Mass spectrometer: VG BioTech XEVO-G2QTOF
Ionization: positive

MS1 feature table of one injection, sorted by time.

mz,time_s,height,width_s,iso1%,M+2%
110.021,385,4.6e2,1,-,-
153.127,386,3.9e2,1,-,-
184.987,386,2.8e2,3,-,-
111.521,387,2.9e2,1,-,-
553.263,387,3.8e2,1,-,-
589.203,387,3.3e2,1,-,-
153.129,388,3.2e2,1,-,-
554.262,388,3.7e2,1,-,-
186.954,388,3.1e2,1,-,-
554.248,388,5.0e2,1,34,-
536.231,388,3.5e2,1,-,-
530.188,388,3.1e2,1,-,-
589.211,389,6.4e2,1,-,-
691.361,389,3.8e2,1,-,-
443.322,389,3.4e2,1,-,-
407.299,389,4.3e2,1,-,-
536.235,390,3.8e2,1,-,-
130.007,390,3.2e2,1,-,-
171.136,390,2.7e2,1,-,-
153.126,390,3.7e2,1,-,-
535.244,390,4.8e2,0,-,-
709.389,390,4.2e2,1,-,-
153.129,391,3.4e2,2,-,-
153.126,391,3.3e2,1,-,-
529.184,392,4.1e2,1,-,-
158.961,392,7.1e2,4,-,-
158.003,392,6.8e2,4,-,-
565.216,393,3.1e2,2,-,-
184.987,393,3.0e2,1,-,-
565.207,393,2.8e2,4,-,-
130.008,393,3.6e2,4,-,-
169.977,395,3.6e2,4,-,-
130.966,395,2.9e2,3,-,-
184.986,395,3.4e2,2,-,-
529.188,396,2.7e2,1,-,-
528.175,396,4.9e2,1,-,-
549.163,396,6.1e2,1,-,-
324.096,397,3.8e2,1,-,-
550.154,397,3.4e2,3,-,-
528.237,397,6.7e2,1,-,-
333.080,397,4.2e2,1,-,-
529.225,397,7.1e2,2,-,-
326.084,397,5.4e2,1,-,-
450.194,397,3.3e2,1,-,-
303.579,397,3.3e2,3,-,-
556.272,397,3.5e2,0,-,-
551.157,397,2.9e2,1,47,-
512.214,397,5.4e2,1,-,-
513.212,397,4.2e2,1,36,-
450.202,397,3.0e2,2,-,-
1021.376,398,3.3e2,1,-,-
568.219,398,3.0e2,2,-,-
1037.391,398,2.9e2,1,-,-
544.214,398,3.3e2,2,42,-
530.236,398,2.9e2,3,35,-
431.183,398,2.8e2,1,-,-
565.145,398,3.5e2,2,-,-
1037.361,398,3.4e2,1,-,-
334.086,398,3.1e2,0,-,-
475.185,398,3.0e2,1,-,-
326.087,398,4.5e2,3,-,-
1038.393,398,3.9e2,1,-,-
510.186,398,3.4e2,3,-,-
530.206,398,3.3e2,1,-,-
325.588,398,3.6e2,1,-,-
130.007,398,3.5e2,1,-,-
556.252,398,4.1e2,2,41,-
334.081,398,3.6e2,1,-,-
513.215,398,3.4e2,1,-,-
565.149,399,3.1e2,2,-,-
111.521,399,2.7e2,2,-,-
333.090,399,5.6e2,2,-,-
535.232,399,5.1e2,1,-,-
529.189,399,6.0e2,1,-,-
169.977,399,3.0e2,1,-,-
130.008,399,3.2e2,1,-,-
475.179,399,2.9e2,2,-,-
512.210,399,2.8e2,1,-,-
467.251,400,3.8e2,1,-,-
325.092,400,5.4e2,1,-,-
90.507,400,3.0e2,2,-,-
332.087,400,2.8e2,0,-,-
535.250,400,2.9e2,1,-,-
467.243,400,7.4e2,3,20,-
535.240,400,3.2e2,1,-,-
502.277,400,3.0e2,1,-,-
529.191,401,3.2e2,0,-,-
528.194,402,3.4e2,1,-,-
130.007,402,4.8e2,1,-,-
158.961,403,7.0e2,3,-,-
111.520,403,2.9e2,1,-,-
110.022,404,3.3e2,1,-,-
495.205,404,3.2e2,2,-,-
527.182,404,4.3e2,1,27,-
158.964,405,6.5e2,1,-,-
527.200,405,3.5e2,2,-,-
495.198,405,3.0e2,0,-,-
90.505,405,3.1e2,3,-,-
139.987,405,2.8e2,4,-,-
527.193,405,5.7e2,3,-,-
169.977,407,3.9e2,2,-,-
509.183,407,4.1e2,0,-,-
110.020,408,5.3e2,1,-,-
184.986,408,4.4e2,1,-,-
607.166,411,4.0e2,2,-,-
421.237,411,4.6e2,2,41,-
607.154,411,4.6e2,2,-,-
393.245,411,3.5e2,2,-,-
614.260,411,2.7e2,2,-,-
586.225,411,7.3e2,2,-,-
110.020,411,4.6e2,2,-,-
393.239,412,3.1e2,1,-,-
90.505,412,2.8e2,2,-,-
565.212,413,5.4e2,1,-,-
228.195,413,3.6e2,2,-,-
130.007,414,5.0e2,2,-,-
671.342,414,3.5e2,1,-,-
586.229,414,2.7e2,1,-,-
228.195,414,3.3e2,2,-,-
158.005,415,6.2e2,1,-,-
532.333,415,3.6e2,1,-,-
110.021,415,2.9e2,2,-,-
533.220,415,7.1e2,2,34,20
533.222,417,5.9e2,1,-,-
139.988,417,3.8e2,1,-,-
111.521,417,3.0e2,3,-,-
533.214,418,4.2e2,1,-,-
110.020,418,4.6e2,2,-,-
169.976,419,2.8e2,4,-,-
111.521,419,3.2e2,2,-,-
158.153,419,4.0e2,1,-,-
147.931,419,2.8e2,2,-,-
90.506,420,3.1e2,5,-,-
158.964,422,4.6e2,1,-,-
405.272,423,3.0e2,1,-,-
184.987,423,3.4e2,2,-,-
539.267,424,3.6e2,3,-,-
169.976,424,3.0e2,2,-,-
139.988,425,3.5e2,1,-,-
130.007,425,3.6e2,1,-,-
111.521,425,4.9e2,1,-,-
184.987,426,3.7e2,2,-,-
169.977,426,3.3e2,2,-,-
171.145,426,2.8e2,1,-,-
184.983,427,3.7e2,1,-,-
130.966,428,2.8e2,2,-,-
139.986,428,2.8e2,1,-,-
90.506,428,3.7e2,1,-,-
110.022,431,4.0e2,1,-,-
184.985,432,5.3e2,4,-,-
111.522,432,3.4e2,1,-,-
157.998,432,3.0e2,2,-,-
167.143,432,3.2e2,1,-,-
139.987,433,3.4e2,2,-,-
163.041,434,2.9e2,1,-,-
184.986,435,2.7e2,1,-,-
111.521,436,3.0e2,3,-,-
130.005,436,3.1e2,2,-,-
184.985,438,3.3e2,3,-,-
184.983,440,4.1e2,3,-,-
130.008,440,3.4e2,1,-,-
90.506,441,3.8e2,1,-,-
111.521,441,3.8e2,3,-,-
110.020,442,3.5e2,1,-,-
184.987,442,4.1e2,4,-,-
158.003,443,5.0e2,2,-,-
130.008,443,3.4e2,2,-,-
139.987,444,4.0e2,1,-,-
158.002,445,6.0e2,2,-,-
163.039,445,2.8e2,2,-,-
90.506,446,3.6e2,1,-,-
158.004,448,6.7e2,2,-,-
139.986,448,3.5e2,1,-,-
512.303,448,6.7e2,1,-,-
505.198,449,4.2e2,2,-,-
90.507,449,3.8e2,1,-,-
450.240,450,3.9e2,0,-,-
512.298,451,4.1e2,1,-,-
387.185,451,3.3e2,1,-,-
139.990,451,3.2e2,1,-,-
512.312,451,2.9e2,1,-,-
139.987,451,4.0e2,1,-,-
110.019,451,3.3e2,3,-,-
169.977,452,3.2e2,1,-,-
158.007,452,3.0e2,1,-,-
111.521,452,3.4e2,2,-,-
90.504,453,3.9e2,1,-,-
184.984,453,5.0e2,2,-,-
139.989,454,3.1e2,1,-,-
111.523,454,4.3e2,2,-,-
110.020,454,3.3e2,3,-,-
158.965,454,3.8e2,1,-,-
139.987,455,3.3e2,3,-,-
158.000,455,3.7e2,1,-,-
186.980,455,3.1e2,1,-,-
130.007,455,2.9e2,5,-,-
184.988,455,5.0e2,1,-,-
110.020,455,3.1e2,1,-,-
139.985,456,3.2e2,1,-,-
139.990,457,3.0e2,1,-,-
